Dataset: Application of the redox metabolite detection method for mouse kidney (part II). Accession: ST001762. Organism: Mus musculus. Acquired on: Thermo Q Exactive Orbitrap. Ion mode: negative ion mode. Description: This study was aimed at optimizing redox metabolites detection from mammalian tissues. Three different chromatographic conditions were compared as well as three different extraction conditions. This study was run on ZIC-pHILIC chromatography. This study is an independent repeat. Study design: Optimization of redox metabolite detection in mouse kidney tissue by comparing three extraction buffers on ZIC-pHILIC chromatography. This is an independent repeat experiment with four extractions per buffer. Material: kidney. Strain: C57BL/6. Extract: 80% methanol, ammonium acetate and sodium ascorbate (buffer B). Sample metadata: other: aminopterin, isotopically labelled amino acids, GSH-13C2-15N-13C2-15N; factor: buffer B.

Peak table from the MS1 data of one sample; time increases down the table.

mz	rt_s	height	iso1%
852.715	1193	1.1e5	-
905.695	1193	1.1e5	-
100.982	1193	7.2e4	-
726.751	1194	2.1e5	-
620.786	1194	1.6e5	25
885.699	1194	8.1e4	-
693.765	1195	1.2e5	-
72.970	1196	2.3e5	-
673.769	1196	1.7e5	17
779.734	1196	1.1e5	-
832.716	1196	1.1e5	-
110.025	1196	7.1e4	-
587.798	1197	1.2e5	-
408.855	1197	4.7e5	13
628.773	1197	2.9e5	17
840.705	1197	2.6e5	-
734.737	1197	2.4e5	-
946.670	1197	1.7e5	-
567.802	1197	1.2e5	-
648.769	1197	1.0e5	29
754.736	1197	9.5e4	-
701.752	1197	8.7e4	-
355.873	1198	3.7e5	9
375.869	1198	3.3e5	-
522.806	1199	3.1e5	-
363.860	1199	1.7e5	18
856.679	1199	1.6e5	-
681.756	1199	1.1e5	34
742.723	1199	9.6e4	-
595.785	1199	8.6e4	31
562.800	1200	1.9e5	15
636.760	1200	1.0e5	-
603.772	1200	8.4e4	28
456.835	1200	3.8e5	4
644.747	1200	1.9e5	20
750.714	1200	1.3e5	-
978.616	1200	1.1e5	-
664.743	1200	8.9e4	-
962.642	1200	7.5e4	-
578.774	1201	1.3e5	-
538.780	1202	2.6e5	-
424.829	1202	1.6e5	30
872.652	1202	1.3e5	-
383.857	1202	1.3e5	22
766.687	1202	1.0e5	-
417.844	1202	7.2e4	-
474.805	1202	7.1e4	-
472.809	1203	2.6e5	-
371.847	1203	8.1e4	-
432.816	1203	5.0e5	13
554.756	1203	1.8e5	-
660.721	1203	1.8e5	-
676.696	1203	1.2e5	-
178.934	1203	1.1e5	-
594.748	1203	1.1e5	9
888.626	1203	8.7e4	-
599.751	1203	7.6e4	-
366.845	1204	4.8e5	-
488.782	1205	1.9e5	-
262.878	1205	1.4e5	-
222.924	1205	1.1e5	-
440.803	1205	1.1e5	37
238.889	1205	7.8e4	-
282.903	1205	7.0e4	-
570.729	1206	1.5e5	-
610.723	1206	8.9e4	-
326.852	1206	6.6e5	3
448.790	1206	4.4e5	10
504.756	1206	1.6e5	-
586.703	1206	1.6e5	-
692.670	1206	8.0e4	-
814.608	1206	7.9e4	-
182.931	1208	6.3e5	-
156.952	1208	6.3e5	-
342.826	1208	6.2e5	4
382.818	1208	4.3e5	4
200.942	1208	4.2e5	-
140.940	1208	1.7e5	-
626.697	1208	9.4e4	-
456.777	1208	7.8e4	28
830.581	1208	7.0e4	-
464.764	1209	3.3e5	9
520.730	1209	1.2e5	-
564.722	1209	9.0e4	-
216.931	1209	8.8e4	-
304.869	1209	7.4e4	-
846.558	1209	7.2e4	-
398.792	1211	3.4e5	-
222.885	1211	3.4e5	-
482.736	1211	1.2e5	-
400.790	1211	1.0e5	-
642.671	1211	7.1e4	-
480.738	1212	3.5e5	-
618.652	1212	1.3e5	-
602.677	1212	1.2e5	-
320.844	1213	2.5e5	-
580.695	1213	8.6e4	23
620.651	1213	8.5e4	-
116.955	1215	1.3e5	-
718.609	1215	7.1e4	-
496.712	1216	3.8e5	10
278.852	1216	2.6e5	-
634.626	1216	1.7e5	-
536.703	1216	1.1e5	-
134.970	1216	9.8e4	-
139.976	1219	1.9e5	-
596.669	1219	1.9e5	-
116.964	1219	1.4e5	-
598.667	1221	8.7e4	-
536.730	1222	1.5e5	-
552.677	1222	1.1e5	-
772.540	1222	8.9e4	-
116.955	1224	1.5e5	-
111.009	1224	7.1e4	-
116.929	1225	3.4e5	-
118.964	1227	2.3e5	-
194.949	1227	1.1e5	-
734.582	1227	1.1e5	-
538.727	1227	7.7e4	-
650.599	1228	2.0e5	-
93.035	1228	1.6e5	-
392.785	1228	1.0e5	-
224.083	1228	7.1e4	-
260.906	1230	4.6e5	-
298.862	1230	3.7e5	-
476.728	1230	1.5e5	-
712.601	1230	1.2e5	-
752.558	1230	7.6e4	-
337.821	1230	7.1e4	-
74.968	1231	5.3e5	-
200.903	1231	4.9e5	-
218.914	1231	1.7e5	-
398.818	1231	1.3e5	-
174.924	1231	1.2e5	-
750.558	1231	1.1e5	-
636.624	1231	1.0e5	-
91.040	1231	8.7e4	-
576.685	1231	8.6e4	-
300.860	1231	8.1e4	-
294.826	1233	5.2e5	-
474.730	1233	3.2e5	-
612.644	1233	2.6e5	-
237.865	1233	1.9e5	-
874.495	1233	8.2e4	-
850.516	1233	7.2e4	-
436.774	1234	5.4e5	-
376.772	1234	3.8e5	-
117.963	1234	3.1e5	-
116.929	1234	2.8e5	-
254.872	1234	2.7e5	-
432.738	1234	2.4e5	-
262.904	1234	9.0e4	-
888.471	1234	8.5e4	-
430.740	1236	4.9e5	-
338.816	1236	4.2e5	-
256.870	1236	8.2e4	-
155.919	1236	7.5e4	-
172.926	1237	6.8e5	-
134.970	1237	1.7e5	-
240.857	1237	1.3e5	-
438.772	1239	1.7e5	-
238.865	1239	1.0e5	-
652.598	1239	1.8e5	-
574.687	1239	1.1e5	32
788.514	1239	9.9e4	-
91.022	1240	6.5e5	-
614.642	1240	1.6e5	21
116.955	1240	1.5e5	-
568.653	1240	1.1e5	-
674.646	1240	9.2e4	-
890.469	1240	8.9e4	-
696.628	1240	8.2e4	-
834.540	1240	7.2e4	-
570.651	1240	7.2e4	-
676.644	1240	7.1e4	-
512.686	1242	4.9e5	8
232.905	1242	1.5e5	-
516.682	1242	7.3e4	-
143.108	1243	6.7e5	-
116.929	1245	3.3e5	-
116.965	1245	1.3e5	-
872.496	1245	7.0e4	-
116.956	1246	1.4e5	-
